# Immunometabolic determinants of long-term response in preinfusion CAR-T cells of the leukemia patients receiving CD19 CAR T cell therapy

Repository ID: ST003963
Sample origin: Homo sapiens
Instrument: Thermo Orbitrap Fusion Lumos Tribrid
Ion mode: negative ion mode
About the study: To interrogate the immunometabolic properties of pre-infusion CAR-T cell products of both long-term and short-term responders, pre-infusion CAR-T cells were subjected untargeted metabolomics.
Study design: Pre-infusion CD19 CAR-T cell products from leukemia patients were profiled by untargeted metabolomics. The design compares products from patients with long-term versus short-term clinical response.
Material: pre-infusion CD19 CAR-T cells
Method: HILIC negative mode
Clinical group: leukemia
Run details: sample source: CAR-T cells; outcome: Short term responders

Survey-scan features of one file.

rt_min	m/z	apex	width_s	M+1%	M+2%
1.53	115.0037	2.5e5	70	-	-
1.53	124.9840	1.2e5	25	-	-
1.53	201.9069	7.7e4	23	-	-
1.53	112.9812	5.2e4	3	-	-
1.53	162.9399	4.1e4	23	-	-
1.54	161.0105	7.2e4	155	-	-
1.54	158.9455	6.6e4	15	-	-
1.54	302.0548	4.4e4	36	-	-
1.54	88.0149	3.4e4	9	-	-
1.55	272.8831	4.6e4	4	-	-
1.55	243.9168	3.8e4	21	-	-
1.55	214.8795	3.1e4	14	-	-
1.56	116.0099	8.1e4	6	-	-
1.56	372.9718	4.9e4	77	-	-
1.57	94.9807	2.6e5	8	-	-
1.57	202.0456	7.6e4	3	-	-
1.57	173.1183	5.0e4	32	-	-
1.57	71.0138	2.8e4	60	-	-
1.59	178.2921	3.9e4	5	-	-
1.60	112.9895	1.7e5	4	-	-
1.60	158.9465	7.5e4	9	-	-
1.60	135.9502	5.5e4	4	-	-
1.62	93.0094	3.1e5	12	-	-
1.62	85.0295	6.9e4	186	-	-
1.62	225.1128	3.2e4	25	-	-
1.63	112.9991	2.7e5	6	-	-
1.63	129.0194	2.1e5	17	-	-
1.63	202.0447	4.9e4	3	-	-
1.64	112.9811	6.0e4	6	-	-
1.64	88.0149	3.7e4	7	-	-
1.65	116.9341	2.8e5	10	-	-
1.65	114.9492	1.2e5	124	-	-
1.65	156.9446	2.4e5	124	-	-
1.66	119.9470	7.3e4	76	-	-
1.66	202.4728	6.0e4	5	-	-
1.66	201.6818	5.1e4	4	-	-
1.66	201.9865	3.0e4	9	-	-
1.67	112.9887	1.3e5	3	-	-
1.68	116.9341	2.8e5	3	-	-
1.68	112.9901	1.2e5	9	-	-
1.68	112.9908	7.9e4	3	-	-
1.69	287.9755	8.3e4	87	-	-
1.69	159.9425	7.8e4	115	-	-
1.69	316.8902	3.4e4	61	-	-
1.70	287.9791	1.1e5	51	-	-
1.70	89.0213	3.1e4	71	-	-
1.71	202.0612	2.6e5	22	-	-
1.71	94.9807	2.5e5	2	-	-
1.71	159.0663	2.1e5	36	-	-
1.71	125.9000	1.2e5	86	-	-
1.71	201.6863	8.4e4	6	-	-
1.71	202.0498	7.7e4	15	-	-
1.71	116.0099	6.1e4	75	-	-
1.71	130.9573	3.7e4	94	-	-
1.71	229.0578	3.0e4	3	-	-
1.73	202.4749	8.1e4	8	-	-
1.73	112.9991	2.8e5	4	-	-
1.73	94.9806	2.6e5	9	-	-
1.73	113.9942	9.2e4	5	-	-
1.73	103.0037	4.8e4	88	-	-
1.73	158.8711	3.5e4	57	-	-
1.75	112.9897	1.5e5	10	-	-
1.75	158.9445	7.0e4	6	-	-
1.76	158.9459	6.2e4	15	-	-
1.76	234.9761	3.5e4	30	-	-
1.77	134.8946	2.9e5	2	-	-
1.77	202.0581	1.5e5	7	-	-
1.77	160.9432	7.1e4	82	-	-
1.77	161.9356	4.7e4	77	-	-
1.77	135.9392	3.0e4	14	-	-
1.77	202.1197	2.8e4	4	-	-
1.78	156.9985	4.5e4	188	-	-
1.79	112.9991	2.9e5	10	-	-
1.79	129.9895	2.9e4	126	-	-
1.80	136.0404	4.1e4	9	-	-
1.81	133.9918	7.2e4	25	-	-
1.81	131.0349	5.9e4	3	-	-
1.82	214.1445	5.7e4	14	-	-
1.82	160.8683	2.8e4	52	-	-
1.84	118.9269	1.5e5	79	-	-
1.84	275.0358	4.0e4	46	-	-
1.84	171.9579	3.3e4	25	-	-
1.85	136.9484	1.7e5	16	-	-
1.85	113.9943	9.6e4	34	-	-
1.86	238.9127	6.4e4	65	-	-
1.87	202.8093	5.2e4	12	-	-
1.87	88.0150	5.0e4	12	-	-
1.88	265.9468	6.0e4	69	-	-
1.89	116.9241	2.9e4	7	-	-
1.90	116.9253	2.9e4	3	-	-
1.91	93.0094	2.7e5	4	-	-
1.91	123.9021	2.7e5	20	-	-
1.91	112.9897	1.2e5	12	-	-
1.91	235.8702	4.8e4	49	-	-
1.91	116.9724	3.4e4	153	-	-
1.91	136.9484	1.8e5	4	-	-
1.91	136.9422	6.3e4	56	-	-
1.93	289.9921	2.7e5	260	-	-
1.93	202.0963	2.1e5	6	-	-
1.93	184.9380	1.9e5	53	-	-
1.93	186.9335	9.7e4	45	-	-
1.93	195.0498	4.8e4	34	-	-
1.93	164.9513	4.3e4	30	-	-
1.93	89.8135	4.2e4	4	-	-
1.93	217.1079	3.4e4	186	-	-
1.94	123.9021	2.7e5	9	-	-
1.94	263.9496	1.7e5	81	-	-
1.94	162.9560	9.5e4	54	-	-
1.94	141.9377	8.6e4	58	-	-
1.94	103.9567	4.8e4	102	-	-
1.95	265.1478	4.5e4	110	-	-
1.95	138.9377	3.1e4	36	-	-
1.96	111.9375	1.1e5	77	-	-
1.96	288.0090	9.7e4	17	-	-
1.96	193.8804	3.8e4	31	-	-
1.97	138.9408	1.1e5	61	-	-
1.97	201.6855	1.0e5	13	-	-
1.97	202.0531	7.5e4	7	-	-
1.97	202.0354	6.2e4	5	-	-
1.97	202.1085	3.5e4	3	-	-
1.98	93.0094	2.7e5	9	-	-
1.98	101.0244	2.1e5	34	-	-
1.98	135.9389	3.9e4	25	-	-
1.98	89.8136	3.9e4	24	-	-
1.98	144.9919	2.8e4	5	-	-
1.99	164.0214	6.9e4	35	-	-
1.99	186.1135	4.4e4	44	-	-
1.99	259.1186	2.9e4	60	-	-
1.99	180.0339	2.8e4	110	-	-
1.99	94.9807	2.5e5	9	-	-
1.99	201.6817	5.5e4	13	-	-
2.00	112.9901	1.5e5	7	-	-
2.01	112.9807	5.3e4	6	-	-
2.05	202.0893	2.7e5	7	-	-
2.05	149.9447	6.3e4	96	-	-
2.05	202.0387	5.5e4	7	-	-
2.05	202.1159	4.2e4	7	-	-
2.06	114.9898	4.9e4	133	-	-
2.07	116.9342	3.1e5	10	-	-
2.07	94.9806	2.3e5	3	-	-
2.07	112.9908	8.5e4	4	-	-
2.08	135.9482	6.0e4	12	-	-
2.10	203.9727	4.7e4	197	-	-
2.10	197.0819	2.9e4	169	-	-
2.11	93.0094	2.9e5	5	-	-
2.11	112.9991	2.6e5	6	-	-
2.12	112.9889	1.4e5	5	-	-
2.12	135.9503	7.0e4	18	-	-
2.12	116.9324	6.8e4	6	-	-
2.12	112.9820	5.9e4	7	-	-
2.12	288.0184	5.1e4	167	-	-
2.14	202.0573	1.3e5	6	-	-
2.14	202.4732	8.5e4	7	-	-
2.14	88.0149	4.4e4	5	-	-
2.15	127.8974	4.7e4	74	-	-
2.15	234.9761	3.3e4	30	-	-
2.15	169.0256	2.9e4	62	-	-
2.15	147.9465	1.0e5	135	-	-
2.17	202.0447	5.9e4	16	-	-
2.18	201.6824	6.1e4	10	-	-
2.19	202.0582	1.0e5	2	-	-
2.20	272.8831	4.3e4	9	-	-
2.22	112.9991	2.6e5	2	-	-
2.22	202.0995	1.6e5	3	-	-
2.22	201.6863	7.3e4	6	-	-
2.22	202.4759	6.3e4	3	-	-
2.22	131.0350	5.9e4	19	-	-
2.22	158.9463	5.5e4	7	-	-
2.22	202.0520	4.3e4	3	-	-
2.22	85.0066	3.8e4	6	-	-
2.22	215.0418	3.2e4	10	-	-
2.23	93.0094	2.9e5	11	5	-
2.23	112.9811	5.3e4	4	-	-
2.23	88.0145	2.8e4	4	-	-
2.24	116.9342	3.0e5	7	-	-
2.24	94.9806	2.7e5	19	-	-
2.24	134.8653	3.0e4	63	-	-
2.27	123.9021	2.7e5	13	-	-
2.27	88.0149	3.3e4	9	-	-
2.29	116.9341	3.0e5	4	-	-
2.29	112.9889	1.3e5	5	-	-
2.29	179.0541	2.8e4	35	-	-
2.30	202.1278	3.0e4	4	-	-
2.32	146.9084	4.1e4	79	-	-
2.33	115.0400	3.0e5	4	-	-
2.33	288.0015	8.2e4	5	-	-
2.33	85.9996	4.8e4	116	-	-
2.33	202.0375	3.8e4	6	-	-
2.33	85.0059	3.3e4	14	-	-
2.34	112.9896	1.5e5	6	-	-
2.34	158.9426	3.5e4	2	-	-
2.35	202.0994	1.0e5	13	-	-
2.35	135.9496	6.5e4	19	-	-
2.35	202.4757	6.5e4	8	-	-
2.36	112.9826	6.1e4	10	-	-
2.36	116.9252	3.1e4	7	-	-
2.37	85.0066	4.2e4	14	-	-
2.38	123.9021	2.4e5	54	-	-
2.39	201.6828	8.7e4	23	-	-
2.39	243.0064	3.2e4	48	-	-
2.41	202.0612	2.1e5	4	-	-
2.41	287.9790	1.1e5	13	-	-
2.44	202.1055	5.7e4	13	-	-
2.44	202.1151	3.8e4	10	-	-
2.45	158.9458	5.4e4	16	-	-
2.45	182.0093	3.3e4	191	-	-
2.47	121.0295	3.0e5	5	-	-
2.48	112.9896	1.5e5	7	-	-
2.48	168.0666	5.1e4	46	-	-
2.48	208.0469	3.4e4	23	-	-
2.48	135.8947	3.3e4	5	-	-
2.50	113.9896	1.9e5	5	-	-
2.50	202.0573	1.4e5	15	-	-
2.51	136.1219	5.9e4	36	-	-
2.51	204.0855	3.7e4	27	-	-
2.52	112.9991	2.6e5	3	-	-
2.53	87.0087	3.1e5	24	9	-
2.54	202.0596	1.5e5	10	-	-
2.55	178.2916	4.7e4	9	-	-
2.56	163.1328	4.3e4	38	-	-
2.57	202.0347	4.2e4	3	-	-
2.57	202.0193	2.9e4	5	-	-
2.58	135.9508	5.8e4	21	-	-
2.58	202.4759	5.4e4	4	-	-
2.58	85.0059	3.4e4	5	-	-
2.59	177.0751	3.5e4	24	-	-
2.60	121.0295	3.0e5	4	-	-
2.61	93.0094	3.0e5	19	-	-
2.61	116.9342	3.0e5	9	-	-
2.61	116.0254	1.6e5	150	-	-
2.62	133.0852	5.3e4	30	-	-
2.62	112.9991	2.5e5	4	-	-
2.62	85.0064	3.9e4	11	-	-
2.63	112.9897	1.5e5	13	-	-
2.63	158.9455	4.7e4	7	-	-
2.65	353.0490	4.5e4	32	-	-
2.67	113.9943	7.5e4	10	-	-
2.68	112.9991	2.6e5	5	-	-
2.69	202.0456	6.1e4	21	-	-
2.69	115.0400	3.1e5	4	-	-
2.69	169.8495	1.3e5	43	-	-
2.70	101.0244	2.7e5	12	-	-
2.70	85.0066	3.7e4	4	-	-
2.70	165.8943	3.5e4	29	-	-
2.71	180.8420	5.7e4	29	-	-
2.71	202.1290	3.0e4	9	-	-
2.74	112.9818	6.8e4	21	-	-
2.74	119.9761	5.9e4	76	-	-
2.74	202.0128	2.9e4	5	-	-
2.75	202.0612	1.9e5	6	-	-
2.77	178.8442	5.5e4	29	-	-
2.77	112.9826	5.5e4	12	-	-
2.77	201.9867	2.9e4	29	-	-
2.78	121.0295	3.1e5	17	-	-
2.78	116.9342	3.0e5	6	-	-
2.78	171.8476	3.6e4	44	-	-
2.78	163.8964	3.3e4	34	-	-
2.79	167.8515	8.2e4	41	-	-
2.79	158.9459	5.3e4	14	-	-
2.81	93.0094	2.8e5	19	-	-
2.81	116.9342	2.8e5	3	-	-
2.82	143.9125	3.3e4	47	-	-
2.82	178.8150	2.9e4	44	-	-
2.83	202.0580	1.2e5	8	-	-
2.84	94.9806	2.4e5	20	-	-
2.85	113.9942	7.4e4	7	-	-
2.85	135.9501	5.2e4	6	-	-
2.85	197.0430	3.4e4	94	-	-
2.86	202.0643	2.3e5	4	-	-
2.87	288.0015	9.5e4	4	-	-
2.87	85.0059	3.1e4	13	-	-
2.88	202.1153	3.8e4	9	-	-
2.89	135.9480	4.6e4	13	-	-
2.89	290.9969	4.5e4	171	-	-
2.90	158.9465	4.5e4	15	-	-
2.91	116.9342	3.1e5	5	-	-
2.91	202.4724	8.2e4	5	-	-
2.91	202.1057	7.8e4	2	-	-
2.91	201.6821	6.1e4	4	-	-
2.91	208.9344	5.3e4	38	-	-
2.91	89.8136	3.4e4	13	-	-
2.91	141.9144	3.4e4	30	-	-
2.93	112.9898	1.2e5	11	-	-
2.93	80.9189	4.1e4	6	-	-
2.98	158.9463	4.2e4	7	-	-
2.98	135.9506	4.1e4	10	-	-
2.99	116.9342	3.0e5	4	-	-
3.00	165.0192	1.5e5	149	-	-
3.01	201.6824	8.5e4	4	-	-
3.01	102.0098	8.2e4	197	-	-
3.01	235.9536	4.5e4	26	-	-
3.01	180.0418	3.1e4	190	-	-
3.01	232.9793	3.0e4	4	-	-
3.01	93.0094	2.8e5	7	-	-
3.01	202.0539	1.1e5	4	-	-
3.03	121.0295	3.0e5	5	-	-
3.03	201.6854	8.5e4	18	-	-
3.03	158.9468	3.0e4	9	-	-
3.05	112.9991	2.8e5	6	-	-
3.07	287.9755	8.5e4	106	-	-
3.09	202.1197	2.9e4	14	-	-
3.10	139.0640	2.8e4	88	-	-
3.11	201.9067	3.9e4	15	-	-
3.11	89.8136	3.7e4	12	-	-
3.11	202.1284	3.0e4	9	-	-
3.14	341.9659	1.0e5	89	-	-
3.14	215.0512	4.6e4	110	-	-
3.14	222.0766	2.9e4	76	-	-
3.15	287.9790	1.1e5	59	-	-
3.15	149.9866	3.4e4	80	-	-
3.17	163.0400	3.0e4	93	-	-
3.17	93.0094	3.0e5	90	-	-
3.17	202.0455	6.2e4	11	-	-
3.18	135.9502	4.3e4	7	-	-
3.18	85.0066	3.8e4	6	-	-
3.18	78.9209	2.8e4	4	-	-
3.19	112.9894	1.3e5	9	-	-
3.19	158.9462	4.3e4	14	-	-
3.19	80.9188	3.4e4	7	-	-
3.19	80.9185	3.0e4	12	-	-
3.20	112.9991	2.7e5	6	-	-
3.20	239.0593	2.9e4	118	-	-
3.23	202.0643	2.9e5	7	-	-
3.25	202.4751	1.0e5	9	-	-
3.26	121.0295	2.9e5	3	-	-
3.28	113.9942	7.0e4	10	-	-
3.28	236.9531	2.8e4	3	-	-
3.29	116.9343	3.0e5	6	-	-
3.32	241.9960	3.0e4	36	-	-
3.35	116.9343	2.8e5	3	-	-
3.35	288.0017	9.4e4	4	-	-
3.35	202.0377	3.1e4	4	-	-
3.37	202.0609	1.9e5	4	-	-
3.37	202.0517	8.5e4	4	-	-
3.37	202.0454	8.2e4	5	-	-
3.37	316.8902	3.0e4	70	-	-
3.38	121.0299	3.0e5	2	-	-
3.38	202.1024	8.7e4	5	-	-
3.38	217.0117	5.7e4	175	-	-
3.38	85.0060	4.2e4	19	-	-
3.38	135.9502	3.7e4	10	-	-
3.39	201.6870	6.9e4	3	-	-
3.39	202.4759	6.4e4	7	-	-
3.40	116.9343	2.8e5	10	-	-
3.40	248.0801	3.5e4	24	-	-
3.41	202.4730	7.2e4	12	-	-
3.42	122.0840	2.1e5	13	-	-
3.46	202.0610	2.2e5	3	-	-
3.46	135.9506	3.9e4	13	-	-
3.46	140.9862	3.1e4	75	-	-
3.48	202.0364	3.7e4	5	-	-
3.48	202.0176	3.2e4	4	-	-
3.52	113.9942	5.1e4	12	-	-
3.52	180.0299	2.9e4	154	-	-
3.53	258.9209	8.3e4	41	-	-
3.53	339.9273	5.7e4	52	-	-
3.53	161.9356	5.2e4	35	-	-
3.53	275.9350	3.0e4	40	-	-
3.54	258.9753	2.9e4	42	-	-
3.54	169.0507	2.8e4	80	-	-
3.56	112.9895	1.2e5	24	-	-
3.56	238.9126	4.6e4	31	-	-
3.57	138.9875	2.3e5	46	-	-
3.57	138.9408	4.5e4	27	-	-
3.58	336.8986	8.3e4	49	-	-
3.58	277.1839	4.0e4	88	-	-
3.58	330.9190	3.6e4	40	-	-
3.59	302.9281	5.3e4	31	-	-
3.59	163.0183	4.9e4	26	-	-
3.59	142.0202	3.4e4	107	-	-
3.59	136.0073	3.1e4	32	-	-
3.60	276.9315	1.0e5	39	-	-
3.60	214.1445	5.1e4	113	-	-
3.60	241.0016	4.1e4	42	-	-
3.60	357.9380	3.3e4	50	-	-
3.60	291.1997	3.2e4	69	-	-
3.60	237.1089	2.9e4	25	-	-
3.61	129.0557	3.0e5	47	-	-
3.62	300.9680	7.8e4	45	-	-
3.62	333.0028	2.9e4	50	-	-
3.63	112.9991	2.9e5	5	-	-
3.63	380.9057	3.2e4	39	-	-
3.64	202.0561	1.2e5	6	-	-
3.64	202.1056	6.8e4	25	-	-
3.64	202.0486	6.6e4	3	-	-
3.64	202.1135	4.8e4	6	-	-
3.64	202.0378	3.9e4	7	-	-
3.65	301.9317	3.0e4	29	-	-
3.65	257.9246	3.0e4	45	-	-
3.66	197.9582	5.1e4	40	-	-
3.67	92.0587	1.2e5	47	-	-
3.67	165.0467	6.0e4	47	-	-
3.69	137.9911	5.9e4	38	-	-
3.69	137.0275	3.2e4	158	-	-
3.70	143.0713	1.7e5	282	-	-
3.70	157.0506	1.1e5	228	-	-
3.70	105.0172	7.1e4	41	-	-
3.70	164.9839	5.7e4	26	-	-
3.70	171.0775	5.4e4	145	-	-
3.70	307.9468	4.4e4	39	-	-
